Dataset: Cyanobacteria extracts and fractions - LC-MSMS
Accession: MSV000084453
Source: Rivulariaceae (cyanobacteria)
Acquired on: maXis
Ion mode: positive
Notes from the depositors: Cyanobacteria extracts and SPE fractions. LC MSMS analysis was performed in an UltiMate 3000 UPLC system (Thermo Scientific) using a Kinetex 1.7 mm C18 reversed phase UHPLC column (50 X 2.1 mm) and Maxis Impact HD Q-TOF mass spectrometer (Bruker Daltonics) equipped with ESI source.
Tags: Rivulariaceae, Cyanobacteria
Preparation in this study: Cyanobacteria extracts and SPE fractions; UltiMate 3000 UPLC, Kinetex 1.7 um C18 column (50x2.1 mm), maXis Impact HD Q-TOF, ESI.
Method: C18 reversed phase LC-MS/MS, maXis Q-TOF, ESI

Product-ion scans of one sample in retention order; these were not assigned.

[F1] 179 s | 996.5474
BEGIN PEAKS
434.179;1000,
976.518;978,
975.522;921,
974.518;671,
209.109;670,
436.176;653,
334.166;603,
435.181;479,
977.522;454,
447.255;438,
181.112;331,
198.048;313,
401.175;296,
168.079;238,
978.529;235,
437.177;186,
200.045;143,
335.169;137,
251.124;123,
210.113;119,
224.086;114,
448.256;108
END PEAKS

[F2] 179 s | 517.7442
BEGIN PEAKS
517.744;1000,
150.066;613,
515.737;276,
198.047;274,
372.658;273,
506.731;204,
322.107;201,
516.235;167,
363.654;165,
452.194;164,
349.653;147,
508.742;136,
507.229;128,
350.155;121,
86.063;117,
151.070;106,
370.166;106,
364.151;100,
509.234;97,
450.186;96,
451.186;93,
140.080;88
END PEAKS

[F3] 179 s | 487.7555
BEGIN PEAKS
198.048;1000,
200.045;304,
199.088;273,
181.112;266,
209.110;151,
86.063;132,
199.051;129,
171.090;122,
200.144;121,
150.066;107,
140.081;96,
129.075;85,
153.114;84,
84.010;79,
485.110;79,
154.134;78,
88.042;71,
230.134;66,
357.149;63,
212.120;61,
136.085;58,
309.127;55
END PEAKS

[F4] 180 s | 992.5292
BEGIN PEAKS
434.179;1000,
974.519;974,
975.519;562,
976.517;493,
209.109;469,
436.176;292,
435.182;274,
181.112;266,
198.049;237,
334.164;237,
977.518;188,
447.255;130,
401.175;113,
992.531;98,
978.535;91,
168.079;84,
766.391;81,
776.416;73,
200.045;69,
210.114;64,
212.120;62,
153.114;58
END PEAKS

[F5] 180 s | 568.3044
BEGIN PEAKS
517.189;1000,
150.066;905,
526.193;702,
306.132;619,
516.190;607,
140.045;543,
517.690;524,
525.193;417,
516.692;398,
140.081;393,
526.697;349,
112.046;307,
408.207;306,
243.999;305,
525.697;282,
242.000;261,
566.172;259,
223.089;205,
168.079;192,
437.235;174,
368.060;172,
557.167;172
END PEAKS

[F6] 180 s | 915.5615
BEGIN PEAKS
386.200;1000,
897.551;901,
898.554;559,
209.109;354,
150.066;259,
387.203;224,
181.111;194,
899.556;163,
781.472;95,
780.468;82,
401.177;67,
388.204;66,
251.123;60,
915.557;58,
900.551;51,
689.423;50,
151.069;46,
295.150;44,
503.726;43,
261.144;42,
395.254;41,
372.184;37
END PEAKS

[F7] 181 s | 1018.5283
BEGIN PEAKS
1018.529;1000,
942.464;70,
1014.508;54,
1015.517;51,
951.556;51,
334.166;39,
1005.470;33,
1016.518;32,
404.194;28,
1016.379;27,
420.186;24,
464.118;23,
400.213;23,
918.466;20,
924.458;20,
209.108;19,
943.553;19,
952.560;19,
944.569;18,
202.090;17,
1000.510;16,
936.412;16
END PEAKS

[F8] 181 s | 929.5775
BEGIN PEAKS
911.567;1000,
912.569;554,
386.201;354,
929.577;197,
209.109;177,
913.570;154,
150.066;110,
181.112;98,
387.203;86,
409.274;36,
914.573;30,
210.113;30,
212.120;29,
274.129;28,
617.401;27,
143.092;26,
226.136;24,
153.114;20,
703.444;20
END PEAKS

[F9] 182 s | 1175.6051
BEGIN PEAKS
1175.604;1000,
990.499;70,
991.497;44,
1093.475;16,
596.783;14,
992.496;14,
503.727;13,
596.283;12,
1095.480;11,
1157.602;10,
306.134;10,
1173.408;9,
1086.401;8,
1094.483;8,
408.212;8,
1096.519;7,
1020.534;6,
597.282;6,
168.082;6,
1018.535;6,
1080.486;6,
1136.602;6
END PEAKS

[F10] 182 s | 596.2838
BEGIN PEAKS
503.728;1000,
504.230;626,
596.282;269,
504.731;181,
150.066;152,
517.744;116,
518.246;83,
505.232;54,
494.723;53,
506.734;53,
438.178;40,
518.749;38,
505.725;34,
243.998;32,
507.234;30,
438.678;28,
495.225;28,
447.184;28,
208.074;27,
336.137;27,
242.000;26,
359.137;25
END PEAKS

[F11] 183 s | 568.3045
BEGIN PEAKS
150.067;1000,
523.197;967,
532.203;722,
306.133;598,
140.080;557,
140.045;523,
112.046;483,
168.079;377,
524.195;356,
523.698;349,
242.001;311,
408.207;268,
516.211;219,
324.145;213,
186.092;212,
334.168;207,
223.090;205,
473.661;184,
309.170;182,
532.703;177,
244.000;175,
195.092;172
END PEAKS

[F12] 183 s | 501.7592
BEGIN PEAKS
198.048;1000,
242.001;401,
200.145;296,
200.045;282,
487.763;260,
244.000;257,
181.111;255,
174.090;253,
199.088;227,
488.261;175,
86.063;158,
136.084;137,
199.051;127,
209.109;125,
171.090;125,
488.763;110,
463.694;106,
88.042;105,
153.115;96,
425.215;89,
84.010;89,
463.234;89
END PEAKS

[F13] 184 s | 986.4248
BEGIN PEAKS
404.190;1000,
888.455;477,
243.097;319,
405.193;286,
889.459;269,
368.173;175,
487.231;115,
134.070;103,
215.100;100,
890.461;74,
279.157;72,
174.090;68,
521.273;64,
646.345;55,
202.088;53,
244.100;48,
326.139;47,
406.196;41,
488.234;36,
187.102;36,
369.177;34,
687.351;26
END PEAKS

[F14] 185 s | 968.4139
BEGIN PEAKS
404.190;1000,
243.096;398,
888.456;317,
405.193;295,
889.459;176,
368.174;173,
215.099;161,
134.070;153,
487.232;111,
279.156;98,
174.090;97,
202.088;76,
244.101;59,
646.346;57,
521.273;54,
890.463;45,
326.139;45,
488.234;44,
187.101;41,
406.197;39,
369.180;33,
292.120;29
END PEAKS

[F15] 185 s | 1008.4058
BEGIN PEAKS
928.449;1000,
929.453;520,
910.437;172,
930.457;155,
911.443;93,
1008.396;58,
931.459;36,
912.445;31
END PEAKS

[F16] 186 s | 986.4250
BEGIN PEAKS
404.190;1000,
888.456;402,
243.097;312,
405.193;297,
889.459;229,
368.173;195,
134.069;140,
215.099;115,
487.230;107,
174.090;88,
279.157;75,
890.461;63,
202.088;61,
244.100;56,
646.345;51,
521.273;48,
326.140;46,
406.197;42,
187.102;39,
369.178;39,
488.234;36,
789.385;35
END PEAKS

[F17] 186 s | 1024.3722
BEGIN PEAKS
1024.373;1000,
944.416;219,
928.450;215,
478.129;147,
945.417;131,
230.132;122,
1007.455;117,
480.126;116,
1009.451;106,
929.452;97,
950.433;87,
209.110;68,
129.075;63,
1008.457;59,
413.269;48,
1010.453;42,
1022.535;40,
910.440;40,
181.112;38,
242.001;38,
395.258;36,
479.133;33
END PEAKS

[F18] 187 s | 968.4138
BEGIN PEAKS
404.190;1000,
243.097;351,
405.193;300,
888.454;269,
889.460;154,
134.069;138,
215.099;138,
487.230;105,
368.173;58,
354.158;55,
174.091;52,
890.458;44,
406.196;43,
293.174;39,
279.158;38,
244.100;36,
646.345;34,
187.101;33,
488.234;33,
521.274;32,
326.141;32,
202.088;32
END PEAKS

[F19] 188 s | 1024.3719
BEGIN PEAKS
1024.372;1000,
944.414;250,
928.449;130,
945.419;124,
478.129;78,
929.454;76,
230.132;76,
480.128;63,
950.432;59,
1007.455;56,
404.190;49,
1009.453;48,
946.422;44,
129.075;43,
209.110;39,
910.437;35,
926.401;34,
1008.453;24,
930.452;23,
413.267;23,
244.000;22,
1010.460;22
END PEAKS

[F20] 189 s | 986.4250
BEGIN PEAKS
404.190;1000,
888.458;390,
243.096;293,
405.193;288,
889.458;220,
368.172;148,
487.231;120,
134.070;104,
215.099;101,
174.090;77,
890.464;61,
789.386;51,
326.139;50,
244.100;48,
521.274;45,
279.157;42,
488.234;37,
646.349;35,
406.195;34,
202.088;33,
187.103;30,
354.157;27
END PEAKS

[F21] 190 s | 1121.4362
BEGIN PEAKS
1023.468;1000,
1021.469;956,
1022.471;522,
1024.471;483,
1047.446;421,
1009.453;287,
464.115;251,
1007.451;249,
466.112;223,
209.110;218,
480.127;189,
1025.467;186,
478.130;158,
1008.456;147,
1041.479;144,
1010.454;126,
1039.480;108,
181.113;101,
1049.442;95,
1027.464;92,
212.121;79,
1042.479;77
END PEAKS

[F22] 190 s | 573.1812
BEGIN PEAKS
524.197;1000,
523.197;833,
533.202;673,
532.203;573,
524.697;527,
523.698;438,
533.704;394,
532.704;285,
243.999;255,
242.001;240,
525.198;163,
573.181;156,
467.652;149,
534.206;130,
466.653;125,
366.063;107,
368.059;101,
467.155;86,
519.222;84,
564.178;79,
516.207;75,
468.153;73
END PEAKS

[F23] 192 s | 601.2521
BEGIN PEAKS
140.081;1000,
168.079;996,
334.166;474,
229.984;453,
306.132;370,
408.206;369,
227.984;365,
112.046;295,
158.059;290,
138.029;242,
224.086;240,
598.363;235,
533.206;213,
251.122;209,
243.997;206,
352.181;174,
113.041;168,
524.195;163,
140.043;154,
335.172;152,
242.004;150,
324.145;148
END PEAKS

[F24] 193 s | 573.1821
BEGIN PEAKS
524.198;1000,
523.199;917,
533.203;873,
532.203;643,
524.699;592,
523.698;534,
533.703;427,
532.703;384,
243.999;366,
242.001;293,
474.660;253,
525.197;220,
573.183;217,
366.058;191,
368.059;186,
522.223;172,
282.114;169,
473.660;157,
534.204;148,
522.724;146,
563.174;121,
465.656;113
END PEAKS

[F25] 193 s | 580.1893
BEGIN PEAKS
580.189;1000,
540.209;937,
530.206;933,
539.210;849,
531.205;781,
540.714;495,
242.001;446,
531.707;430,
539.713;417,
243.998;406,
530.709;390,
541.208;222,
366.063;197,
481.667;179,
473.660;168,
368.060;165,
538.669;146,
532.208;144,
480.671;132,
168.078;115,
529.222;109,
472.667;104
END PEAKS

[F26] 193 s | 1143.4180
BEGIN PEAKS
1063.459;1000,
1061.463;929,
1062.460;520,
1064.464;442,
1143.419;230,
1141.418;187,
1065.465;129,
1038.384;113,
478.130;98,
1044.409;84,
1045.452;79,
1049.467;77,
1050.481;63,
1067.491;58,
1051.476;57,
1045.406;54,
1043.455;52,
480.126;52,
1039.383;41,
285.132;39,
1033.431;38,
212.120;37
END PEAKS

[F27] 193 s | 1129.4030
BEGIN PEAKS
1053.469;1000,
1049.444;664,
1047.446;610,
1055.468;548,
1035.464;530,
1054.475;474,
1050.446;369,
1048.445;342,
1037.460;295,
1036.469;269,
1051.451;176,
1038.390;147,
480.126;95,
1044.399;90,
1039.380;78,
466.112;70,
1030.413;68,
464.111;64,
1031.435;62,
1127.396;60,
1129.396;60,
1029.427;59
END PEAKS

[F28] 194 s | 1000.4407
BEGIN PEAKS
404.190;1000,
902.472;487,
243.097;305,
405.194;283,
903.475;277,
368.173;159,
487.231;113,
215.099;103,
134.070;103,
904.478;78,
293.174;69,
174.090;62,
535.290;57,
660.362;51,
244.100;50,
202.088;50,
326.140;44,
406.196;40,
488.234;36,
369.176;33,
187.102;31,
789.387;24
END PEAKS

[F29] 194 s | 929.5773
BEGIN PEAKS
386.200;1000,
911.566;952,
912.569;527,
209.109;435,
387.203;257,
150.066;235,
181.112;189,
913.573;160,
780.470;129,
703.443;64,
781.472;59,
929.577;57,
210.112;53,
395.259;51,
309.170;51,
153.114;47,
597.339;44,
728.435;43,
212.120;38,
710.426;37,
914.576;36,
388.206;35
END PEAKS

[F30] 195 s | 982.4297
BEGIN PEAKS
404.190;1000,
243.097;372,
405.194;307,
902.472;289,
903.474;153,
368.173;143,
215.100;138,
134.070;135,
487.230;102,
174.090;80,
293.173;78,
202.087;63,
244.100;62,
326.139;51,
904.478;48,
187.103;48,
660.362;46,
535.291;40,
406.196;39,
488.233;36,
369.177;34,
120.052;30
END PEAKS

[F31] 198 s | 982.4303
BEGIN PEAKS
404.190;1000,
243.097;330,
405.193;292,
902.471;268,
134.070;151,
903.474;147,
382.189;137,
215.099;124,
487.230;87,
188.107;81,
216.104;72,
279.157;57,
660.362;49,
244.099;46,
406.197;42,
187.102;41,
904.478;41,
488.233;40,
326.139;39,
521.273;36,
368.173;30,
383.193;26
END PEAKS

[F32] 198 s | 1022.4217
BEGIN PEAKS
942.465;1000,
943.468;580,
944.472;167,
924.454;141,
925.458;82,
1022.412;42,
945.476;35,
926.460;25,
404.189;22
END PEAKS

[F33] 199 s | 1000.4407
BEGIN PEAKS
404.190;1000,
902.472;410,
405.193;289,
243.097;273,
903.475;237,
134.070;118,
368.173;110,
487.230;106,
382.190;99,
215.100;96,
188.107;59,
904.477;58,
660.363;51,
216.104;47,
279.157;44,
789.385;44,
174.090;42,
244.100;42,
326.139;40,
406.195;40,
521.273;34,
202.088;33
END PEAKS

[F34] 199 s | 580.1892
BEGIN PEAKS
531.205;1000,
530.206;939,
540.210;839,
539.211;670,
531.706;549,
530.708;473,
540.711;464,
539.712;384,
242.001;266,
244.000;252,
580.189;225,
532.207;186,
368.060;165,
366.061;163,
541.212;155,
571.184;153,
529.230;138,
289.123;137,
547.254;136,
480.669;128,
481.669;127,
570.185;108
END PEAKS

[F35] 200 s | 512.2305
BEGIN PEAKS
243.999;1000,
242.001;997,
181.112;818,
188.107;583,
431.282;196,
209.110;192,
129.074;182,
86.063;179,
230.132;155,
174.091;140,
243.005;127,
413.269;126,
427.250;121,
113.041;118,
153.114;111,
134.069;108,
245.001;107,
182.115;105,
186.126;94,
470.704;92,
248.144;89,
343.223;80
END PEAKS

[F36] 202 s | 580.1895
BEGIN PEAKS
531.205;1000,
530.208;838,
540.210;747,
539.211;633,
531.706;527,
530.709;487,
540.711;435,
539.713;351,
140.081;319,
168.079;276,
243.999;246,
242.001;245,
150.066;239,
529.231;237,
334.166;208,
532.205;194,
580.190;177,
541.212;156,
571.184;142,
366.062;141,
368.059;134,
473.663;131
END PEAKS

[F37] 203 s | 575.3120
BEGIN PEAKS
140.081;1000,
168.079;907,
150.066;673,
334.165;639,
530.209;213,
436.239;199,
186.092;169,
539.212;166,
447.255;145,
352.178;143,
251.123;138,
295.153;135,
224.085;130,
335.169;117,
141.084;116,
242.001;114,
169.082;102,
243.999;97,
478.256;93,
70.028;90,
451.249;89,
223.126;86
END PEAKS

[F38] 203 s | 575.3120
BEGIN PEAKS
140.081;1000,
168.079;946,
150.066;693,
334.166;659,
186.091;161,
436.239;157,
447.255;152,
352.177;152,
251.123;149,
335.169;142,
224.085;141,
70.028;131,
295.153;124,
141.084;103,
169.083;98,
113.041;94,
530.208;87,
451.250;87,
223.126;84,
242.001;84,
478.257;83,
151.069;81
END PEAKS

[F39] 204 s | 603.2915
BEGIN PEAKS
510.737;1000,
511.238;584,
603.291;217,
511.739;204,
150.066;77,
512.241;45,
501.732;40,
452.194;34,
502.230;34,
512.736;32,
513.746;32,
372.657;30,
349.653;26,
363.652;21
END PEAKS

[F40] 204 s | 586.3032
BEGIN PEAKS
140.081;1000,
168.079;927,
150.066;677,
334.166;601,
436.240;211,
186.091;167,
295.152;146,
352.177;143,
224.085;141,
447.255;139,
478.256;137,
251.123;129,
335.169;115,
70.029;104,
451.250;102,
169.082;98,
519.280;94,
472.772;94,
223.126;87,
141.085;86,
151.069;73,
113.042;72
END PEAKS

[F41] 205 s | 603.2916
BEGIN PEAKS
510.737;1000,
511.238;611,
603.292;223,
511.740;194,
150.066;85,
512.240;44,
501.731;42,
513.746;39,
372.658;37,
452.195;35,
502.230;34,
349.654;33,
512.737;26,
363.652;22
END PEAKS

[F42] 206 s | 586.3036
BEGIN PEAKS
140.081;1000,
168.079;940,
150.066;732,
334.166;624,
436.239;210,
224.085;161,
186.091;159,
352.178;153,
251.124;143,
447.255;141,
295.153;136,
478.257;125,
335.169;122,
70.028;103,
451.250;93,
472.772;93,
169.082;92,
113.041;90,
141.084;81,
223.126;81,
519.281;81,
151.069;80
END PEAKS

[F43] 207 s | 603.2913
BEGIN PEAKS
510.737;1000,
511.239;632,
603.291;206,
511.740;202,
150.067;84,
513.745;48,
512.241;45,
502.232;42,
501.732;36,
372.655;34,
452.197;32,
349.655;29,
512.734;27,
208.075;24,
363.652;24,
140.080;24,
514.247;20
END PEAKS

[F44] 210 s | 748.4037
BEGIN PEAKS
361.348;1000,
362.352;266,
478.131;127,
480.129;82,
209.108;78,
344.321;38,
363.355;38,
181.113;33,
95.054;32,
242.000;30,
243.999;30,
89.075;26,
481.135;26,
72.045;23,
479.135;21
END PEAKS

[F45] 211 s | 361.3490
BEGIN PEAKS
95.053;1000,
361.349;433,
121.073;424,
107.055;310,
109.071;240,
72.044;222,
135.090;163,
149.108;142,
123.088;137,
163.125;108,
119.056;102,
81.035;96,
93.037;95,
177.141;86,
344.323;65,
217.176;61,
89.074;59,
115.057;58,
161.109;58,
133.074;57,
203.160;56,
105.039;54
END PEAKS

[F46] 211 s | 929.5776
BEGIN PEAKS
400.216;1000,
911.566;999,
912.569;556,
209.109;457,
164.084;303,
401.220;266,
181.112;189,
913.574;155,
794.486;131,
703.442;81,
795.488;67,
929.577;56,
210.113;56,
728.436;49,
395.258;46,
153.114;44,
309.168;44,
611.353;40,
914.573;37,
710.426;34,
212.121;34,
275.162;34
END PEAKS

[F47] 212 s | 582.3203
BEGIN PEAKS
140.081;1000,
168.079;940,
537.214;747,
150.066;643,
334.166;616,
546.219;583,
530.229;381,
530.730;295,
537.715;234,
538.212;220,
547.217;206,
436.239;192,
546.720;177,
352.178;169,
242.002;167,
186.092;166,
335.170;152,
251.124;144,
309.170;144,
243.999;138,
531.229;137,
465.267;136
END PEAKS

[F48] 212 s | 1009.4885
BEGIN PEAKS
404.190;1000,
916.488;387,
382.190;267,
989.479;243,
243.096;243,
464.114;233,
466.112;229,
209.110;228,
991.479;228,
134.069;130,
990.483;122,
992.481;115,
188.107;112,
181.113;107,
405.192;103,
803.400;100,
487.229;96,
215.099;79,
216.105;79,
229.983;66,
465.117;63,
293.174;62
END PEAKS

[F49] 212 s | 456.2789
BEGIN PEAKS
164.084;1000,
156.113;188,
86.063;180,
181.114;140,
165.087;99,
184.113;74,
153.115;69,
309.173;69,
209.109;63,
129.074;62,
152.118;57,
309.216;56,
186.126;56,
395.257;53,
420.259;51,
275.163;47,
179.098;44,
240.116;37,
157.118;37,
140.117;36,
84.046;35,
263.160;33
END PEAKS

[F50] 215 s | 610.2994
BEGIN PEAKS
517.745;1000,
518.247;625,
610.300;232,
518.748;198,
150.067;81,
519.249;44,
372.658;39,
508.739;38,
509.239;35,
452.195;34,
519.743;30,
349.654;28,
520.752;26
END PEAKS

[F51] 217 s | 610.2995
BEGIN PEAKS
517.745;1000,
518.247;610,
610.300;220,
518.748;193,
150.066;77,
519.248;43,
372.658;43,
508.739;41,
452.195;36,
509.238;33,
519.743;27,
520.754;27,
349.654;25,
452.698;22,
140.081;21
END PEAKS

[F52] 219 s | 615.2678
BEGIN PEAKS
140.081;1000,
168.079;951,
334.166;633,
229.982;320,
227.984;301,
186.091;171,
436.238;169,
352.177;156,
613.309;152,
251.123;148,
224.085;137,
447.256;133,
70.028;117,
335.169;117,
141.085;105,
113.041;97,
451.250;93,
169.082;91,
478.255;87,
223.127;80,
465.268;74,
408.245;71
END PEAKS

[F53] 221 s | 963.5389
BEGIN PEAKS
945.528;1000,
434.179;968,
946.531;543,
209.110;529,
947.529;431,
436.177;311,
181.112;275,
435.182;258,
198.048;232,
948.531;180,
828.447;101,
200.046;82,
437.179;82,
210.113;77,
395.259;75,
963.538;70,
153.113;64,
762.400;60,
830.446;55,
737.404;55,
829.450;54,
212.121;52
END PEAKS

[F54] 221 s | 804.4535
BEGIN PEAKS
361.349;1000,
362.352;268,
334.167;216,
436.239;149,
168.079;145,
632.366;78,
519.277;59,
140.081;59,
344.322;40,
437.241;39,
335.169;37,
363.356;37,
479.090;37,
481.087;33,
251.125;33,
633.367;32,
792.297;30,
224.086;29,
794.294;27,
223.127;24,
408.245;23,
520.281;22
END PEAKS

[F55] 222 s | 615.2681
BEGIN PEAKS
140.081;1000,
168.079;829,
334.166;629,
227.985;354,
229.982;335,
186.092;166,
436.238;158,
352.179;157,
447.256;142,
251.125;141,
70.029;134,
224.085;130,
335.169;118,
451.249;101,
169.081;98,
141.084;97,
223.127;93,
113.041;86,
519.280;81,
478.257;78,
419.259;70,
465.268;67
END PEAKS

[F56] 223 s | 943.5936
BEGIN PEAKS
400.216;1000,
925.583;821,
926.587;502,
209.109;398,
164.084;320,
401.221;239,
181.113;212,
927.588;161,
794.489;147,
795.487;73,
717.460;73,
153.113;66,
210.113;64,
323.184;62,
395.260;44,
724.445;44,
402.219;42,
742.457;42,
943.601;40,
928.590;35,
212.121;34,
589.362;34
END PEAKS

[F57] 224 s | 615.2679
BEGIN PEAKS
140.081;1000,
168.079;738,
334.166;539,
524.755;380,
227.984;329,
229.984;260,
525.251;241,
186.091;177,
613.311;172,
436.240;169,
352.177;166,
224.085;141,
447.255;137,
251.126;134,
141.084;126,
70.028;111,
335.169;110,
169.082;101,
451.247;101,
465.266;95,
113.041;94,
196.089;80
END PEAKS

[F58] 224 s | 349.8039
BEGIN PEAKS
243.999;1000,
242.001;934,
247.110;235,
163.076;199,
270.098;193,
241.077;165,
167.084;154,
288.113;153,
72.043;147,
259.090;140,
86.063;118,
191.069;116,
243.005;115,
281.144;115,
245.002;111,
198.953;105,
200.081;105,
238.103;96,
252.083;83,
314.130;76,
279.101;75
END PEAKS

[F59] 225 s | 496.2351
BEGIN PEAKS
242.001;1000,
244.000;947,
156.114;378,
181.112;284,
86.063;266,
186.128;194,
209.110;154,
184.112;150,
129.075;126,
243.005;113,
245.003;113,
395.257;104,
163.076;98,
153.114;89,
84.047;80,
212.121;78,
136.085;78,
140.117;75,
230.133;70,
420.255;69,
309.217;64,
152.119;64
END PEAKS

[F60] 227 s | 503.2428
BEGIN PEAKS
243.999;1000,
242.001;986,
186.128;523,
156.114;369,
353.737;355,
143.092;331,
489.245;243,
86.063;236,
488.245;181,
184.112;180,
226.137;177,
354.239;167,
181.112;149,
140.117;144,
489.746;134,
409.274;130,
136.085;123,
243.004;122,
245.002;108,
488.746;105,
424.286;102,
209.110;102
END PEAKS
